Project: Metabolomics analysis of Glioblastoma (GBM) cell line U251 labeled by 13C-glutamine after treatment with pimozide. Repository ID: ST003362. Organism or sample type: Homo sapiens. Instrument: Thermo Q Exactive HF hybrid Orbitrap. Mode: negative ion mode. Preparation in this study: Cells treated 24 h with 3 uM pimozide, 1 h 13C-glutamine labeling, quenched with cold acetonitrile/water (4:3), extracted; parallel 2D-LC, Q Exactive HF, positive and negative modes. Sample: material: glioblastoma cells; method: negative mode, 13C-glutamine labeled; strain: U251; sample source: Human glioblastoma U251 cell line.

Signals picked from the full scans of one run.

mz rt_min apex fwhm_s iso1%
544.888 1.65 1.2e5 2 -
217.083 1.65 5.5e5 2 -
261.023 1.65 2.5e5 1 -
313.023 1.65 1.9e5 1 -
426.022 1.66 7.5e5 9 13
291.452 1.66 2.1e5 3 -
391.032 1.66 1.2e5 1 -
506.991 1.66 4.7e5 7 27
532.443 1.66 1.3e5 3 37
583.910 1.66 1.3e5 3 -
226.977 1.66 1.3e5 3 -
483.963 1.66 1.2e5 3 -
196.976 1.66 3.3e5 15 -
78.959 1.66 1.7e5 4 -
309.977 1.66 1.1e5 2 -
338.988 1.67 6.0e5 13 8
98.956 1.67 5.0e5 23 -
385.962 1.67 2.6e5 1 -
102.957 1.67 2.4e5 14 -
152.986 1.67 1.4e5 2 -
527.970 1.67 1.8e5 9 -
160.842 1.67 5.1e5 2 -
164.836 1.67 1.5e5 2 -
197.808 1.67 1.4e5 2 -
162.839 1.68 5.2e5 2 -
209.013 1.68 2.2e5 3 -
195.811 1.68 1.3e5 2 -
145.062 1.68 3.4e5 14 -
245.114 1.68 1.5e5 3 -
182.997 1.69 1.2e5 3 -
404.130 1.69 1.4e5 3 -
85.029 1.70 1.3e5 4 -
217.016 1.71 4.1e5 4 -
259.007 1.71 3.0e5 3 -
213.002 1.71 2.0e5 3 -
173.009 1.71 8.4e5 4 -
219.011 1.71 3.5e5 3 -
405.027 1.71 2.3e5 2 -
248.978 1.71 2.0e5 3 -
240.966 1.72 1.4e5 7 -
176.057 1.72 2.4e5 3 -
310.968 1.72 1.6e5 3 -
288.987 1.72 5.1e5 4 -
225.062 1.72 1.5e5 15 -
128.960 1.75 3.8e5 36 -
628.056 1.75 1.7e5 18 -
239.023 1.75 1.5e5 4 -
119.035 1.76 1.9e5 6 -
83.025 1.76 1.4e5 12 -
225.007 1.78 3.5e5 27 -
194.928 1.78 3.1e5 16 -
608.079 1.78 1.9e5 28 19
566.051 1.78 1.3e5 20 -
157.012 1.78 6.0e5 13 -
201.038 1.78 2.0e5 6 -
146.983 1.78 1.8e5 11 -
136.863 1.79 2.8e5 84 -
195.811 1.79 5.0e5 17 -
211.028 1.80 3.9e5 4 8
91.028 1.80 1.8e5 18 -
188.949 1.81 1.8e5 17 -
199.805 1.81 2.8e5 18 -
186.046 1.81 1.4e5 9 -
393.072 1.82 1.2e5 7 -
197.808 1.82 6.0e5 17 -
264.952 1.83 2.1e5 53 -
187.042 1.83 5.8e5 14 -
134.865 1.83 7.5e5 85 -
302.099 1.83 3.8e5 6 14
246.017 1.83 2.6e5 4 -
86.008 1.83 1.1e5 14 -
132.868 1.83 7.1e5 86 -
164.836 1.85 7.4e5 22 -
271.990 1.85 1.7e5 4 -
158.847 1.86 1.6e5 21 -
388.037 1.87 1.1e5 6 -
387.035 1.88 9.0e5 6 -
271.057 1.88 5.9e5 6 12
83.025 1.89 1.4e5 26 -
231.098 1.94 1.5e5 8 -
211.008 1.95 1.2e5 5 -
102.949 1.95 1.2e5 146 -
239.023 1.97 2.5e5 5 -
201.999 1.98 2.1e5 5 -
148.044 2.05 1.0e6 25 6
204.033 2.07 2.2e5 11 -
129.039 2.07 4.5e5 8 12
248.023 2.08 6.1e5 10 -
164.012 2.08 1.4e5 7 -
128.933 2.13 1.6e5 3 -
253.144 2.13 1.4e5 2 10
126.936 2.13 2.4e5 3 -
130.051 2.15 3.6e5 34 5
176.045 2.15 1.1e5 31 -
405.045 2.17 1.4e5 23 -
145.062 2.18 5.8e5 1 -
102.056 2.18 1.5e5 1 -
147.049 2.18 1.4e5 1 -
88.040 2.18 1.3e5 2 -
206.067 2.18 1.3e5 35 -
404.044 2.18 9.0e5 31 -
171.103 2.19 1.5e5 3 8
293.175 2.20 1.5e5 1 19
157.087 2.20 1.3e5 2 -
199.097 2.20 1.6e5 2 10
221.082 2.20 8.4e5 1 14
173.118 2.20 1.7e5 3 -
159.103 2.20 2.6e5 1 -
201.150 2.20 1.4e5 2 8
257.139 2.20 1.1e5 1 -
187.134 2.21 1.8e5 2 8
143.071 2.21 1.5e5 1 -
68.014 2.21 1.3e5 1 -
215.051 2.21 1.2e5 1 -
253.083 2.21 1.1e6 1 12
211.098 2.21 2.5e5 2 14
185.082 2.21 2.5e5 1 8
215.165 2.21 1.6e5 2 -
129.056 2.21 2.3e5 2 -
270.207 2.21 1.6e5 1 18
197.082 2.21 1.5e5 1 -
309.170 2.21 1.2e5 1 26
384.257 2.21 1.3e5 1 25
213.016 2.21 1.2e5 1 -
152.035 2.22 1.4e5 1 -
187.098 2.22 2.8e5 2 13
358.242 2.22 2.0e5 1 22
145.087 2.23 1.5e5 2 -
177.040 2.23 3.3e5 10 -
211.028 2.24 1.1e5 6 -
160.062 2.26 5.8e5 8 -
278.153 2.26 3.6e5 2 11
129.019 2.27 7.9e5 10 7
171.066 2.28 1.7e5 4 -
174.013 2.28 1.6e5 6 -
85.029 2.28 1.3e5 8 -
168.067 2.29 3.7e5 11 -
121.029 2.31 3.5e5 50 -
83.025 2.33 1.3e5 6 -
86.008 2.33 1.3e5 41 -
173.119 2.34 1.3e5 7 -
146.028 2.35 1.8e5 30 -
261.072 2.35 2.2e5 29 -
344.032 2.35 1.6e5 28 11
231.062 2.35 4.4e5 36 11
204.944 2.36 2.0e5 13 -
239.023 2.36 1.4e5 10 -
328.058 2.37 7.7e5 30 -
271.448 2.37 1.5e5 89 -
115.040 2.38 1.6e5 6 -
159.103 2.40 5.9e5 1 9
138.020 2.41 5.6e5 1 7
131.071 2.41 3.5e5 2 4
157.051 2.41 2.4e5 1 -
246.981 2.41 1.2e5 1 -
145.087 2.42 6.0e5 2 8
170.987 2.43 1.1e5 3 -
182.989 2.43 3.0e5 22 -
287.994 2.46 2.0e5 37 -
228.993 2.46 1.6e5 21 -
161.009 2.47 2.2e5 6 -
117.019 2.47 4.7e5 7 -
231.015 2.47 3.2e5 4 -
71.014 2.48 3.9e5 5 -
167.002 2.48 2.3e5 26 -
117.056 2.49 1.5e5 4 -
272.088 2.50 2.2e5 25 -
422.087 2.51 1.9e5 12 -
613.161 2.51 8.5e5 21 27
359.995 2.52 2.4e5 30 -
309.075 2.52 2.1e5 24 -
635.142 2.53 1.9e5 23 -
193.024 2.54 7.1e5 23 -
215.994 2.56 1.2e5 177 -
182.997 2.59 5.9e5 4 -
304.078 2.62 1.2e5 24 -
217.016 2.65 3.1e5 22 6
259.004 2.68 1.1e5 7 -
190.929 2.68 7.4e5 149 -
146.939 2.68 4.0e5 148 -
189.060 2.70 2.1e5 8 15
139.007 2.72 8.2e5 4 -
209.013 2.75 6.7e5 21 -
130.051 2.84 2.3e5 7 -
244.005 2.84 1.6e5 6 -
177.040 2.84 1.2e5 15 -
210.024 2.85 1.4e5 6 -
417.064 2.86 1.2e5 4 19
332.893 2.87 2.4e5 6 13
370.867 2.87 1.5e5 6 7
368.870 2.88 1.7e5 6 -
131.035 2.88 1.7e5 8 -
164.836 2.91 4.9e5 27 2
422.087 2.92 1.7e5 12 19
271.057 2.92 1.3e5 20 -
71.014 2.93 2.4e5 13 -
231.015 2.94 1.7e5 9 8
73.029 2.96 1.2e5 6 -
244.046 2.96 1.2e5 11 -
277.860 2.97 1.9e5 6 -
279.858 2.97 1.7e5 7 -
275.845 2.97 6.4e5 15 -
277.842 3.00 5.8e5 15 -
129.039 3.01 2.0e5 21 -
279.839 3.02 1.8e5 15 -
288.876 3.03 6.7e5 16 7
292.870 3.03 2.0e5 14 -
290.873 3.04 5.8e5 16 9
186.114 3.04 1.2e5 8 -
201.802 3.07 3.8e5 15 -
179.841 3.07 2.5e5 14 -
259.816 3.08 4.7e5 17 -
193.815 3.09 1.9e5 15 -
167.837 3.09 1.4e5 16 -
147.030 3.10 3.7e5 13 -
169.834 3.10 1.9e5 16 -
205.840 3.13 4.4e5 11 -
207.837 3.13 4.1e5 11 -
219.845 3.13 1.2e5 13 -
209.834 3.13 1.4e5 11 -
181.838 3.13 2.0e5 16 -
215.868 3.13 1.8e5 12 -
125.873 3.13 1.8e5 12 -
217.865 3.14 1.2e5 12 -
173.009 3.21 8.0e5 26 -
383.076 3.21 2.8e5 7 -
178.978 3.21 4.3e5 97 -
206.973 3.21 2.0e5 113 -
289.067 3.22 6.3e5 32 -
306.057 3.22 2.6e5 7 12
248.054 3.22 1.8e5 10 16
160.061 3.24 3.1e5 21 -
139.007 3.24 1.1e6 22 3
243.062 3.24 5.0e5 10 -
302.098 3.24 1.4e5 9 -
204.033 3.24 1.4e5 12 -
182.997 3.25 1.9e5 16 -
248.023 3.25 3.4e5 12 10
276.017 3.28 1.4e5 11 -
159.030 3.28 1.3e5 19 -
162.023 3.29 2.3e5 24 8
579.026 3.34 2.9e5 88 -
420.989 3.35 1.9e5 8 34
231.931 3.35 1.1e6 19 13
240.051 3.35 4.1e5 9 -
342.044 3.35 3.7e5 11 -
418.029 3.35 3.7e5 8 -
460.076 3.35 2.9e5 8 16
187.942 3.35 1.8e5 19 -
110.025 3.35 1.3e5 10 -
419.987 3.37 7.8e5 8 -
303.055 3.37 5.3e5 9 21
641.132 3.37 2.1e5 5 -
418.979 3.37 1.8e5 8 -
402.984 3.37 1.9e5 10 25
244.005 3.41 1.4e5 14 -
174.041 3.42 2.1e5 19 -
307.953 3.43 1.8e5 13 -
130.051 3.44 6.1e5 7 -
332.893 3.47 1.3e5 14 -
216.944 3.48 1.9e5 15 -
73.029 3.52 1.7e5 22 -
199.942 3.52 1.2e5 13 -
235.918 3.53 1.2e5 10 -
277.860 3.54 1.6e5 9 -
279.857 3.56 1.5e5 9 -
137.898 3.57 1.2e5 15 -
153.869 3.57 5.9e5 19 -
255.822 3.58 8.9e5 9 -
207.837 3.58 2.7e5 8 -
259.816 3.58 3.0e5 8 -
199.805 3.58 1.0e6 8 3
179.841 3.58 1.4e5 8 -
257.819 3.58 8.4e5 8 -
215.868 3.58 1.7e5 9 -
163.897 3.58 1.6e5 15 -
125.873 3.58 1.3e5 10 -
181.838 3.58 1.3e5 8 -
164.836 3.59 1.5e5 17 -
201.802 3.59 2.1e5 8 -
155.866 3.60 3.9e5 18 -
205.840 3.60 2.8e5 8 -
119.907 3.60 1.3e5 25 -
304.086 3.64 1.7e5 11 -
285.072 3.66 2.0e5 11 16
193.017 3.69 1.5e5 4 -
168.067 3.70 6.1e5 17 -
147.030 3.71 7.1e5 14 -
435.118 3.79 2.3e5 12 -
347.103 3.80 7.1e5 14 -
633.127 3.80 1.4e5 21 -
175.025 3.81 1.8e5 16 -
245.078 3.89 1.5e5 16 -
276.017 3.92 2.2e5 32 11
213.009 3.92 2.1e5 13 -
160.935 3.92 1.3e5 33 -
173.926 3.99 2.7e5 40 -
144.965 4.00 1.6e5 2 -
149.994 4.02 1.2e6 2 6
139.002 4.04 2.6e5 2 -
253.083 4.05 3.4e5 4 -
238.981 4.05 1.6e5 2 -
218.988 4.05 1.1e5 3 -
130.051 4.08 5.6e5 18 7
205.035 4.09 1.5e5 23 -
422.087 4.10 1.9e5 28 -
220.989 4.10 1.4e5 2 -
326.987 4.10 1.4e5 3 -
391.000 4.11 1.2e5 6 -
124.955 4.11 2.3e5 2 -
358.994 4.11 1.1e5 6 -
200.998 4.11 1.4e5 4 -
98.949 4.12 1.4e5 2 -
473.282 4.12 1.2e5 2 31
180.989 4.13 2.8e5 3 -
244.985 4.13 3.6e5 3 6
308.998 4.13 2.8e5 7 9
200.056 4.13 1.2e5 5 -
257.004 4.13 1.3e5 5 -
373.011 4.14 1.6e5 7 -
98.956 4.14 3.1e5 2 -
218.986 4.14 1.4e5 2 -
192.991 4.15 1.7e5 4 -
337.205 4.15 1.6e5 2 17
128.997 4.16 1.5e5 2 -
194.989 4.16 1.1e6 2 5
293.179 4.16 6.9e5 2 16
162.999 4.16 2.1e5 2 -
355.020 4.16 1.5e5 6 -
168.989 4.17 5.4e5 1 -
212.979 4.17 3.0e5 1 -
309.174 4.17 3.0e5 1 18
341.004 4.17 1.9e5 8 11
147.066 4.17 1.5e5 3 -
426.968 4.17 3.3e5 1 10
279.163 4.17 2.5e5 2 13
353.200 4.17 1.9e5 1 17
276.991 4.18 2.7e5 5 -
323.013 4.18 1.7e5 7 -
149.987 4.18 3.0e5 1 -
182.009 4.19 7.4e5 2 6
291.007 4.19 3.3e5 7 9
137.036 4.19 1.4e5 6 -
130.992 4.20 1.1e6 2 3
115.040 4.20 1.6e5 6 -
150.999 4.20 1.4e5 2 -
118.992 4.20 1.1e6 2 -
259.001 4.20 5.1e5 6 7
131.091 4.20 2.5e5 27 -
174.999 4.20 1.5e5 2 -
186.982 4.21 1.2e5 2 -
181.014 4.21 1.8e5 2 9
248.054 4.21 1.5e5 16 10
226.995 4.21 5.5e5 5 6
142.992 4.22 1.3e5 2 -
246.981 4.22 1.2e5 2 -
273.016 4.22 1.9e5 6 13
240.990 4.22 1.1e5 5 -
176.998 4.22 4.8e5 2 -
339.200 4.22 4.1e5 2 23
92.996 4.22 2.1e5 8 -
241.010 4.23 2.9e5 4 -
138.971 4.23 2.4e5 2 -
128.018 4.24 6.4e5 2 -
172.008 4.24 1.9e5 2 -
325.184 4.24 9.5e5 5 20
240.974 4.24 3.6e5 2 -
195.070 4.24 1.8e5 2 -
196.984 4.25 1.5e5 3 -
244.137 4.25 6.3e5 5 16
170.987 4.25 1.9e5 7 -
272.981 4.25 1.8e5 2 -
100.961 4.25 1.5e5 9 -
311.168 4.25 4.9e5 2 21
208.985 4.25 2.4e5 2 -
181.055 4.26 3.3e5 2 7
175.061 4.26 2.4e5 2 -
165.019 4.26 2.3e5 12 -
190.072 4.26 5.6e5 7 -
145.051 4.27 4.6e5 2 7
158.082 4.27 2.1e5 2 -
195.033 4.27 1.8e5 2 -
174.023 4.28 3.9e5 3 9
193.018 4.28 1.2e5 14 -
256.944 4.28 1.2e5 4 -
228.993 4.28 7.1e5 6 4
140.986 4.28 1.3e5 15 -
201.113 4.28 2.5e5 3 11
211.000 4.29 1.1e5 6 -
103.040 4.30 9.1e5 4 5
247.001 4.30 2.0e5 7 -
199.134 4.30 1.5e5 5 -
185.963 4.31 1.6e5 4 -
137.024 4.34 2.8e5 5 -
213.880 4.34 2.1e5 16 -
264.991 4.35 2.7e5 3 -
161.046 4.35 9.6e5 8 -
119.924 4.38 1.6e5 13 -
135.895 4.39 2.6e5 14 -
256.985 4.39 1.2e5 4 -
